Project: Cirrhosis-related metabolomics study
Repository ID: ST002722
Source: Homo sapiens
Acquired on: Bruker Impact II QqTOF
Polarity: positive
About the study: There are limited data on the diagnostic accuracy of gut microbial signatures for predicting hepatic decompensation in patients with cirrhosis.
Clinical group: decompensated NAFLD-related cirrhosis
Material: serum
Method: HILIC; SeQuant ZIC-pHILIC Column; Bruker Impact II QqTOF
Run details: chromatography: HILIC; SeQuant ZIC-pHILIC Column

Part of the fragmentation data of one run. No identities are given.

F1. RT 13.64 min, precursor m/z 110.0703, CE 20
strong (>30%): 83.0606

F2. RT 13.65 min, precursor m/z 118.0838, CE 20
strong (>30%): 118.0864

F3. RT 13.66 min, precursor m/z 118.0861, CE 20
strong (>30%): 118.0865

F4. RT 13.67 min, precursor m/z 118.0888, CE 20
strong (>30%): 118.0862

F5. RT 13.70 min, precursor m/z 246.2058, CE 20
strong (>30%): 246.2066

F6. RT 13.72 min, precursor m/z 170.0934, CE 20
strong (>30%): 96.0682

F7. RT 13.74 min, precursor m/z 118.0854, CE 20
strong (>30%): 118.0867

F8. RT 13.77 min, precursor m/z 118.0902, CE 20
strong (>30%): 118.0866

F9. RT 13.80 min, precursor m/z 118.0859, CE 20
strong (>30%): 118.0863

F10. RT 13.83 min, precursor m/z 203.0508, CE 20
strong (>30%): 119.0185

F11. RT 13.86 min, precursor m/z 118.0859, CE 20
strong (>30%): 118.0862

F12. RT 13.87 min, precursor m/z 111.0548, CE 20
strong (>30%): 82.0521

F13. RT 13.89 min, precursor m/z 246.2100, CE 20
strong (>30%): 88.0760

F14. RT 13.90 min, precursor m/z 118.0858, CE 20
strong (>30%): 118.0864

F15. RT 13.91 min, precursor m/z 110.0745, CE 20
strong (>30%): 82.0528

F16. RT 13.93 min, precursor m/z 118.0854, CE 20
strong (>30%): 118.0867

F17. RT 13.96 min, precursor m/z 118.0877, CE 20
strong (>30%): 118.0860

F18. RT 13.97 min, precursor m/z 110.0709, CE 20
strong (>30%): 83.0606

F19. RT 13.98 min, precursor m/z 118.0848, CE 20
strong (>30%): 118.0865

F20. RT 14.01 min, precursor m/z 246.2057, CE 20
strong (>30%): 246.2068
medium (5-30%): 88.0763

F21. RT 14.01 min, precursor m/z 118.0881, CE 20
strong (>30%): 118.0866

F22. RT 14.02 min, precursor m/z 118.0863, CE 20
strong (>30%): 118.0862

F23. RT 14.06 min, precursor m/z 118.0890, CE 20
strong (>30%): 118.0857

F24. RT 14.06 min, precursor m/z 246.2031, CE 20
strong (>30%): 246.2069
medium (5-30%): 88.0766

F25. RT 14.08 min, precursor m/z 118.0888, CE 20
strong (>30%): 118.0864

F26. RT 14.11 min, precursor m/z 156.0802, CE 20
strong (>30%): 110.0714
medium (5-30%): 82.0522 83.0601 93.0446 95.0600 98.9753 156.0776
weak (<5%): 111.0748

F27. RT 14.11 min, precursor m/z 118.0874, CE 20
strong (>30%): 118.0861

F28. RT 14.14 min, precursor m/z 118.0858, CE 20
strong (>30%): 118.0860

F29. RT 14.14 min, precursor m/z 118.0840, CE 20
strong (>30%): 118.0863

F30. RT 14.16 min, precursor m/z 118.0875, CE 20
strong (>30%): 118.0863
